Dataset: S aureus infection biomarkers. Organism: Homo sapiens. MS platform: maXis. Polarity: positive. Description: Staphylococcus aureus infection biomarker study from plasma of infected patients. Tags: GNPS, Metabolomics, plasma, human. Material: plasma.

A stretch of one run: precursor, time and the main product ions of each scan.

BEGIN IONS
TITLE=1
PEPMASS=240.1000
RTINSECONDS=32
132.039 7
149.072 7
151.061 10
156.099 7
157.064 9
168.082 9
176.084 9
177.068 8
193.096 15
194.104 9
196.060 7
196.108 14
197.092 7
240.101 100
END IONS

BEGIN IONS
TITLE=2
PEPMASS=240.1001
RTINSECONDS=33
115.051 5
120.011 6
122.025 7
129.064 5
150.102 11
151.065 7
168.083 6
176.082 9
178.088 6
180.065 6
194.092 8
196.112 16
212.108 11
240.103 100
END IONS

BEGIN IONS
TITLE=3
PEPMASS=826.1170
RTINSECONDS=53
146.059 5
159.093 3
188.069 53
189.074 5
205.097 13
206.096 1
539.997 2
621.891 2
622.029 100
623.030 13
624.023 3
END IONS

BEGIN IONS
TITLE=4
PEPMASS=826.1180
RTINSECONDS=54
146.059 5
159.089 2
188.070 55
189.074 4
205.097 10
206.099 1
227.083 2
413.975 1
540.007 2
558.011 1
622.027 100
623.037 12
624.034 2
END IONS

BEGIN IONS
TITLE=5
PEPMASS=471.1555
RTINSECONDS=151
96.044 6
110.098 6
138.090 100
139.095 9
140.108 7
156.103 16
183.113 10
301.074 6
317.124 7
329.123 8
371.139 16
389.146 36
391.150 15
407.156 11
END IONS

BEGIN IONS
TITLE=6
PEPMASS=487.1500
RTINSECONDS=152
110.097 9
138.091 100
139.095 14
183.115 9
184.071 6
319.114 7
329.124 8
371.140 7
373.133 9
389.144 44
390.145 11
391.146 9
407.156 10
469.145 7
END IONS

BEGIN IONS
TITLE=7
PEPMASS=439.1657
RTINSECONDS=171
124.111 100
125.116 11
142.122 12
169.131 15
206.056 7
208.158 6
209.164 23
224.066 9
252.067 6
287.151 9
313.171 11
375.168 35
376.174 7
377.163 10
END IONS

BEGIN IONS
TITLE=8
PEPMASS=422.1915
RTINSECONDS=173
86.098 4
104.106 12
105.110 6
110.068 4
121.068 5
125.001 11
184.073 100
185.073 6
236.123 4
322.168 4
366.202 4
404.182 4
406.189 4
422.192 6
END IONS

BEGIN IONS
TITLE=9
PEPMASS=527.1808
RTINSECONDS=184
124.112 58
125.115 8
169.133 3
184.071 3
206.064 5
212.128 23
224.069 5
252.063 6
375.116 4
375.167 100
376.169 24
377.166 24
378.174 3
439.180 3
END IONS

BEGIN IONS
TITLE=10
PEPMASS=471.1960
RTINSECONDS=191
104.108 9
109.013 2
113.058 2
140.072 2
170.117 3
184.072 19
247.096 3
255.114 2
289.146 2
295.190 3
305.158 2
435.224 12
436.220 4
471.195 100
END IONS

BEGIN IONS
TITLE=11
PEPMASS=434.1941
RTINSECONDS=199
104.108 23
124.999 13
137.048 4
152.068 4
166.064 3
184.073 100
185.065 3
187.014 3
195.089 3
216.131 4
239.114 3
283.114 3
416.180 3
432.242 4
END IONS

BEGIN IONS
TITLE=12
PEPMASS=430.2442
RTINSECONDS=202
99.046 4
104.107 4
115.038 15
123.118 13
124.993 4
159.064 38
184.076 8
216.122 100
217.127 11
218.139 4
233.087 4
242.142 5
329.199 4
430.240 9
END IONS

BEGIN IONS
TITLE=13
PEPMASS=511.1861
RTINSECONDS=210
150.125 8
178.120 16
184.073 8
196.133 100
197.134 10
281.185 5
375.167 18
377.168 10
387.192 6
423.165 7
429.176 4
430.174 4
447.194 12
449.180 6
END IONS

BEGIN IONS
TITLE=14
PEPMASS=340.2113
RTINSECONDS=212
140.069 8
154.083 6
162.053 7
165.044 14
167.020 7
172.097 9
184.079 9
196.169 12
206.154 8
223.106 6
256.186 6
270.169 15
296.215 13
340.210 100
END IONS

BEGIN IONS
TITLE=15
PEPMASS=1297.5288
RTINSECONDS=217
389.208 2
411.139 2
411.189 19
412.192 6
413.194 2
425.188 3
427.182 1
447.169 100
448.171 22
449.165 32
450.168 5
451.160 2
465.178 6
467.184 2
END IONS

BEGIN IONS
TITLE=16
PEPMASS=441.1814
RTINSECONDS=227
107.051 3
126.126 100
127.131 10
151.114 3
170.119 8
182.046 3
184.072 10
191.070 4
198.130 3
243.038 3
253.148 3
339.218 3
377.183 3
441.177 11
END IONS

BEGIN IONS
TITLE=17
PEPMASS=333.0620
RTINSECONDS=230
184.077 6
210.092 7
212.094 9
213.103 22
225.066 6
226.073 52
227.079 9
227.119 16
229.096 21
240.089 18
241.097 100
242.101 13
255.112 26
283.107 20
END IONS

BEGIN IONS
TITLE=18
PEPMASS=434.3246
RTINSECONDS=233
112.110 11
113.115 5
133.102 3
184.078 4
191.104 3
197.130 4
199.149 4
245.188 4
256.133 7
257.127 21
392.211 4
392.279 63
393.280 19
434.327 100
END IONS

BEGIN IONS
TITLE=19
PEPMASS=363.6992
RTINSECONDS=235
104.107 28
105.067 8
137.045 29
149.077 6
151.113 17
155.080 22
161.092 6
184.073 100
201.086 6
214.190 5
216.139 6
247.101 6
293.073 6
303.160 5
END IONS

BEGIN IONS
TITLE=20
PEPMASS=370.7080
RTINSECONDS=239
84.083 17
86.097 11
104.107 28
124.999 18
139.109 10
151.092 6
169.095 12
173.094 5
184.074 100
185.074 8
198.086 4
247.935 5
275.202 5
286.082 4
END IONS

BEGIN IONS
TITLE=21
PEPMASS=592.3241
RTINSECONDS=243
104.105 24
105.108 5
137.046 4
146.982 7
184.073 44
216.102 4
258.112 5
409.257 36
410.254 6
533.157 4
533.248 100
534.201 4
534.255 27
535.248 6
END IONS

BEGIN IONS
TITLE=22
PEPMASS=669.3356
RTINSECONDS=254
86.098 2
104.107 25
137.045 1
164.068 1
184.073 100
185.074 6
258.111 3
302.145 1
349.171 2
621.359 1
622.040 3
651.322 6
652.316 1
669.337 19
END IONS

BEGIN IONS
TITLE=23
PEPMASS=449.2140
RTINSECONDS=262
137.047 7
149.081 3
181.079 3
184.076 14
213.086 3
242.117 3
255.116 3
259.126 4
373.154 3
389.199 4
417.189 11
429.269 3
447.258 4
449.213 100
END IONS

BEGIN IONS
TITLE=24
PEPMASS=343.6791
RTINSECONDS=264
86.093 3
98.985 4
104.106 13
105.108 3
110.032 4
124.999 22
137.045 100
138.048 7
184.072 63
185.073 6
193.108 3
225.094 3
240.104 4
258.107 6
END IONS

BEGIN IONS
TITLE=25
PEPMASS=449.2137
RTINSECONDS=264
86.092 4
104.104 6
105.112 4
137.048 7
155.077 4
166.063 4
182.111 3
184.073 62
267.160 4
281.105 4
417.184 11
429.247 7
447.258 5
449.214 100
END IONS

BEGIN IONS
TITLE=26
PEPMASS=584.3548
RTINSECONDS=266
104.106 13
124.997 7
125.996 5
184.073 100
283.946 5
383.208 4
412.137 4
412.201 5
449.209 4
466.239 6
475.999 4
534.301 7
558.015 11
584.356 6
END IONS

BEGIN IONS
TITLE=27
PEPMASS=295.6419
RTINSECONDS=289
104.108 40
124.998 43
136.933 21
172.949 15
181.052 13
184.073 100
190.961 18
198.966 20
216.976 33
228.979 12
229.074 21
231.090 11
247.085 21
285.104 19
END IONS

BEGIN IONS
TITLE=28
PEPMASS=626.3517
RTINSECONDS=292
104.106 5
184.072 32
339.263 5
393.968 4
414.299 8
415.297 5
477.991 7
478.986 5
540.015 5
541.012 21
542.000 8
622.031 9
623.033 100
624.032 30
END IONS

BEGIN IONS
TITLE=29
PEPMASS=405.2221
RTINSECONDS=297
111.081 3
162.062 3
180.064 4
184.069 11
188.117 3
231.062 3
235.131 3
240.087 3
293.184 3
403.201 4
405.224 100
END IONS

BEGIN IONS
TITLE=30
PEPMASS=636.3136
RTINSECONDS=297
104.106 26
147.120 5
184.072 100
185.079 5
192.111 5
253.191 7
256.110 5
264.887 5
299.141 8
300.148 5
301.120 8
383.044 5
408.282 5
464.200 29
END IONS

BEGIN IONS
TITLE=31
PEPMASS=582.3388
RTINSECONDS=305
86.097 2
104.106 19
124.999 3
184.073 100
185.076 5
240.103 1
258.111 2
550.316 3
564.331 4
565.331 1
582.341 14
END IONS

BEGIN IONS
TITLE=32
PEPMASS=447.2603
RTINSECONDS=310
95.084 7
109.106 7
124.996 7
137.046 100
138.048 8
149.092 6
151.118 11
184.073 20
239.044 5
277.173 7
307.229 6
375.170 8
393.088 5
447.259 7
END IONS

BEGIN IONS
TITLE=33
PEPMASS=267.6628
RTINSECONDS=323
98.977 2
107.048 2
121.028 3
124.997 3
135.047 2
139.040 13
140.046 3
149.061 2
153.054 26
184.074 3
209.117 100
210.123 15
226.112 3
253.103 3
END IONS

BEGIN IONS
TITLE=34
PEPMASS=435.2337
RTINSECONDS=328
173.023 3
184.072 12
209.077 3
209.131 7
275.177 4
292.198 7
293.183 7
302.190 10
303.178 3
376.257 100
377.261 16
394.277 6
433.214 4
435.231 12
END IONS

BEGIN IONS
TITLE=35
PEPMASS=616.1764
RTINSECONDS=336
104.106 2
184.072 7
498.149 6
499.145 1
499.239 2
540.007 2
543.157 3
555.158 2
556.171 2
557.164 55
558.167 21
559.160 5
614.184 11
616.177 100
END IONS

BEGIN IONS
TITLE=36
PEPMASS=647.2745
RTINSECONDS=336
104.108 4
184.070 12
187.086 4
190.086 11
271.146 5
283.100 4
285.122 4
299.140 100
300.144 19
301.119 5
326.130 4
327.130 9
441.164 14
443.175 8
END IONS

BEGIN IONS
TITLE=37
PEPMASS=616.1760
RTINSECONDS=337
104.107 2
184.074 6
498.151 4
499.152 2
540.004 1
543.153 2
555.170 5
556.171 2
557.101 5
557.164 60
558.168 19
559.168 5
614.186 5
616.178 100
END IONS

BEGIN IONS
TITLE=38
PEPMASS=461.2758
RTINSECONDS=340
85.029 15
109.100 5
137.045 100
138.050 7
139.109 9
147.117 8
184.074 39
193.123 7
233.222 5
251.236 11
315.253 8
316.253 6
458.344 37
459.342 12
END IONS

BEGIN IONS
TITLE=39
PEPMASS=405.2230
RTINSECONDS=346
79.006 4
109.046 6
110.070 12
124.999 15
137.043 5
165.136 6
184.072 100
185.087 5
192.064 5
264.131 6
276.121 4
340.188 4
403.207 17
405.221 16
END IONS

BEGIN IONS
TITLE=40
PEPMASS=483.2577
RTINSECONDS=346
139.108 6
159.029 19
184.072 100
185.085 9
238.250 24
256.272 7
312.290 69
313.295 31
322.138 6
330.294 7
347.226 11
480.198 8
481.229 8
483.257 96
END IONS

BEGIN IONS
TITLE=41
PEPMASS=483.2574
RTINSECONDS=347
125.001 7
130.087 6
137.040 7
159.030 5
165.091 5
184.074 100
185.076 10
185.126 6
271.108 6
312.291 5
347.214 5
481.232 9
END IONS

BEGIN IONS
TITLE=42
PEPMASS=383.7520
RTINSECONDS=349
107.086 7
107.996 4
124.997 12
131.088 6
133.099 6
135.079 5
142.086 10
184.025 6
184.073 100
199.146 5
219.139 4
264.270 6
265.269 8
293.211 12
END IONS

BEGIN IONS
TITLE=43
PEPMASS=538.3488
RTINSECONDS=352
104.107 15
105.107 2
125.001 5
140.063 2
160.042 2
178.048 4
184.073 100
185.077 9
192.064 3
258.115 2
287.135 3
347.159 4
373.145 9
538.354 10
END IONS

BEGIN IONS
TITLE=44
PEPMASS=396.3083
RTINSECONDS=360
85.027 17
86.095 7
95.085 4
105.069 4
107.080 4
109.103 9
124.996 13
133.101 4
137.086 4
144.102 9
164.044 3
184.073 100
185.077 7
380.313 3
END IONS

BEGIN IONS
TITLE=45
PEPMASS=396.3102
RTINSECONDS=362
85.031 3
109.101 4
125.001 16
147.080 4
153.088 4
168.066 6
184.072 100
185.066 5
202.960 4
220.096 4
225.064 4
227.023 3
278.286 15
396.313 3
END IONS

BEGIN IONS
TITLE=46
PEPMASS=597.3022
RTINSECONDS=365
95.087 5
107.083 4
109.100 4
135.116 7
155.010 26
173.019 5
184.073 36
185.077 5
189.074 5
261.037 7
263.234 12
335.076 7
337.274 100
338.278 22
END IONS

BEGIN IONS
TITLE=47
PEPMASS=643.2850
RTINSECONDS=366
120.965 8
176.992 14
184.072 56
185.071 7
203.053 19
265.008 15
283.019 100
357.057 10
383.255 8
401.256 14
463.223 56
464.228 8
481.229 16
643.285 75
END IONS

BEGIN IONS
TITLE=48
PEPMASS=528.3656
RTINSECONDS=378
104.107 33
124.999 7
137.046 4
184.073 100
185.071 3
239.229 3
258.109 33
259.114 6
355.285 3
387.289 8
388.286 4
478.329 3
496.342 11
497.333 3
END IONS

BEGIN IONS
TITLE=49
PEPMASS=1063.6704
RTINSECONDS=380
104.107 19
184.073 40
185.076 2
483.247 1
502.329 5
520.339 100
521.342 26
522.345 4
526.329 4
542.322 4
544.339 95
545.343 27
546.345 5
1063.671 27
END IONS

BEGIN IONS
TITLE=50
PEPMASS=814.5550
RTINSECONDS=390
86.092 1
104.107 4
146.981 4
184.072 100
185.076 9
186.079 2
313.271 3
335.251 1
459.246 11
460.258 1
496.329 1
518.320 15
519.325 4
812.453 2
END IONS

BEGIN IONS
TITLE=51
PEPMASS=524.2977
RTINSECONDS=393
86.098 6
104.107 22
125.000 9
184.073 100
185.074 12
214.938 7
256.004 8
313.269 7
339.289 25
352.279 6
419.257 6
478.329 31
494.232 11
496.340 8
END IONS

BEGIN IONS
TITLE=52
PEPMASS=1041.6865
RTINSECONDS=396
104.106 24
184.073 56
459.248 2
478.329 7
496.338 100
497.341 21
498.342 4
518.319 6
528.344 5
544.340 4
546.354 84
547.358 23
548.361 5
1041.688 13
END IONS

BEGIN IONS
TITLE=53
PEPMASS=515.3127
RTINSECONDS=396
86.098 6
104.107 57
146.982 23
184.073 34
216.979 11
228.975 5
240.097 4
313.272 36
415.223 4
449.196 4
459.246 100
460.250 5
478.328 15
479.332 5
END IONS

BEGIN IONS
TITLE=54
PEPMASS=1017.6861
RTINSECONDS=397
104.107 9
184.072 100
185.077 5
478.330 3
496.339 53
497.343 14
498.343 3
504.344 1
518.326 3
520.335 2
522.354 38
523.359 10
524.358 2
1017.691 9
END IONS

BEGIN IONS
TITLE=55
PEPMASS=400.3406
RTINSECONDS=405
85.028 25
105.068 4
124.998 12
132.076 3
137.043 7
144.100 17
163.010 5
172.111 3
184.072 100
185.077 9
219.112 3
239.238 7
341.271 5
400.339 25
END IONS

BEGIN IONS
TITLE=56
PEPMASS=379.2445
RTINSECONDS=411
107.084 4
125.000 9
137.048 4
159.027 4
184.073 63
185.075 13
209.115 4
233.058 4
250.138 7
252.089 4
294.315 7
348.221 5
379.244 100
END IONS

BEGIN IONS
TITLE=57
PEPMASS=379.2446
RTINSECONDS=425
107.049 6
109.096 5
125.000 7
155.053 3
163.018 5
184.072 22
185.100 3
187.077 4
190.968 5
220.094 3
265.141 4
279.055 3
303.187 10
379.245 100
END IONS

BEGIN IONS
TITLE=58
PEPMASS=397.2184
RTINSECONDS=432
86.098 4
97.037 4
117.063 4
125.000 11
133.101 5
184.073 100
240.100 4
274.005 4
313.131 6
319.197 4
337.208 12
338.215 5
397.214 14
END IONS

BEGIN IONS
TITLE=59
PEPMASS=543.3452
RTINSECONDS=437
86.095 5
104.106 48
125.002 3
146.981 24
184.073 47
185.077 3
198.967 3
216.977 4
341.301 23
443.257 5
487.211 5
487.278 100
488.284 5
506.359 6
END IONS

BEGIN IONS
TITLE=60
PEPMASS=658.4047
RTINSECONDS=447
125.000 2
146.981 5
184.072 100
185.075 4
186.077 1
343.085 1
453.356 3
475.339 16
476.340 4
477.329 2
599.333 11
600.335 2
601.307 3
658.400 4
END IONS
